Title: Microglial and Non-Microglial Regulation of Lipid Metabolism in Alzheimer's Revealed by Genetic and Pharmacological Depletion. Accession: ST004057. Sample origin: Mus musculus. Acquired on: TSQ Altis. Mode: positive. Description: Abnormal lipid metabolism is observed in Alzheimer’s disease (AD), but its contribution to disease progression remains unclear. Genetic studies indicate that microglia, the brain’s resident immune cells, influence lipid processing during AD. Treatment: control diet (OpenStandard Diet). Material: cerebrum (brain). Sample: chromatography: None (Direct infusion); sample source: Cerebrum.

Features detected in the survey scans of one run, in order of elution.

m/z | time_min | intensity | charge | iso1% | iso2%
858.6 | 6.12 | 1.9e5 | - | - | -
907.6 | 6.12 | 1.7e5 | - | - | -
898.7 | 6.12 | 1.4e5 | - | - | -
948.6 | 6.12 | 1.2e5 | - | - | -
987.9 | 6.12 | 1.2e5 | - | - | -
920.4 | 6.12 | 1.1e5 | - | - | -
908.1 | 6.12 | 1.1e5 | - | - | -
934.2 | 6.12 | 1.1e5 | - | - | -
959.1 | 6.12 | 9.0e4 | - | - | -
702.5 | 6.13 | 3.7e5 | - | - | -
829.6 | 6.13 | 2.4e5 | - | - | -
895.7 | 6.13 | 2.3e5 | - | - | -
875.6 | 6.13 | 1.5e5 | 1 | 87 | -
643.0 | 6.13 | 1.5e5 | - | - | -
671.8 | 6.13 | 1.4e5 | - | - | -
642.4 | 6.13 | 1.2e5 | - | - | -
922.8 | 6.13 | 1.2e5 | - | - | -
691.0 | 6.13 | 1.1e5 | - | - | -
957.5 | 6.13 | 1.1e5 | - | - | -
937.0 | 6.13 | 1.0e5 | - | - | -
994.2 | 6.13 | 1.0e5 | - | - | -
895.1 | 6.13 | 9.3e4 | - | - | -
996.0 | 6.13 | 9.3e4 | - | - | -
659.9 | 6.15 | 2.1e5 | - | - | -
866.3 | 6.15 | 1.4e5 | - | - | -
668.2 | 6.15 | 1.4e5 | - | - | -
824.1 | 6.15 | 1.3e5 | - | - | -
965.8 | 6.15 | 1.2e5 | - | - | -
929.4 | 6.15 | 1.2e5 | - | - | -
621.1 | 6.15 | 1.2e5 | - | - | -
909.5 | 6.15 | 1.2e5 | - | - | -
918.0 | 6.15 | 1.2e5 | - | - | -
640.5 | 6.16 | 2.4e5 | - | - | -
925.6 | 6.16 | 2.0e5 | - | - | -
691.5 | 6.16 | 1.8e5 | - | - | -
715.8 | 6.16 | 1.7e5 | - | - | -
939.6 | 6.16 | 1.4e5 | - | - | -
925.1 | 6.16 | 1.4e5 | - | - | -
911.5 | 6.16 | 1.3e5 | - | - | -
957.2 | 6.16 | 1.2e5 | - | - | -
664.2 | 6.16 | 1.2e5 | - | - | -
881.7 | 6.16 | 1.1e5 | - | - | -
907.0 | 6.16 | 1.1e5 | - | - | -
962.7 | 6.16 | 1.0e5 | - | - | -
991.9 | 6.16 | 9.7e4 | - | - | -
747.5 | 6.17 | 3.4e5 | - | - | -
968.1 | 6.17 | 1.7e5 | - | - | -
930.3 | 6.17 | 1.3e5 | - | - | -
927.1 | 6.17 | 1.3e5 | - | - | -
967.4 | 6.17 | 1.3e5 | - | - | -
871.2 | 6.17 | 1.3e5 | - | - | -
922.4 | 6.17 | 1.1e5 | - | - | -
964.2 | 6.17 | 9.9e4 | - | - | -
636.4 | 6.19 | 3.1e5 | 1 | 61 | -
935.7 | 6.19 | 2.3e5 | - | - | -
638.5 | 6.19 | 1.9e5 | - | - | -
878.1 | 6.19 | 1.5e5 | - | - | -
873.3 | 6.19 | 1.5e5 | - | - | -
946.7 | 6.19 | 1.4e5 | - | - | -
867.1 | 6.19 | 1.2e5 | - | - | -
635.4 | 6.20 | 3.1e5 | - | - | -
847.6 | 6.20 | 2.2e5 | - | - | -
847.0 | 6.20 | 2.1e5 | - | - | -
981.8 | 6.20 | 1.7e5 | 1 | 76 | -
886.4 | 6.20 | 1.3e5 | - | - | -
977.8 | 6.20 | 1.2e5 | - | - | -
940.2 | 6.20 | 1.2e5 | - | - | -
933.1 | 6.20 | 1.2e5 | - | - | -
910.6 | 6.20 | 1.1e5 | - | - | -
639.1 | 6.20 | 1.1e5 | - | - | -
663.7 | 6.20 | 8.8e4 | - | - | -
668.7 | 6.20 | 8.0e4 | - | - | -
752.3 | 6.21 | 3.3e5 | - | - | -
868.7 | 6.21 | 2.2e5 | 1 | 73 | -
868.1 | 6.21 | 2.0e5 | - | - | -
897.7 | 6.21 | 1.8e5 | - | - | -
633.3 | 6.21 | 1.7e5 | - | - | -
884.1 | 6.21 | 1.4e5 | - | - | -
887.7 | 6.21 | 1.4e5 | - | - | -
689.8 | 6.21 | 1.3e5 | - | - | -
862.0 | 6.21 | 1.2e5 | - | - | -
721.0 | 6.21 | 1.2e5 | - | - | -
619.3 | 6.23 | 2.4e5 | - | - | -
732.7 | 6.23 | 2.2e5 | - | - | -
822.8 | 6.23 | 2.0e5 | - | - | -
894.6 | 6.23 | 1.7e5 | - | - | -
871.7 | 6.23 | 1.6e5 | - | - | -
934.9 | 6.23 | 1.2e5 | - | - | -
642.0 | 6.23 | 8.0e4 | - | - | -
603.5 | 6.24 | 5.9e5 | 1 | 56 | -
921.6 | 6.24 | 1.8e5 | - | - | -
850.4 | 6.24 | 1.7e5 | - | - | -
859.9 | 6.24 | 1.7e5 | - | - | -
974.6 | 6.24 | 1.3e5 | - | - | -
947.1 | 6.24 | 1.2e5 | - | - | -
886.9 | 6.25 | 1.8e5 | - | - | -
985.1 | 6.25 | 1.8e5 | - | - | -
912.6 | 6.25 | 1.5e5 | - | - | -
645.0 | 6.25 | 1.4e5 | - | - | -
981.4 | 6.25 | 1.3e5 | - | - | -
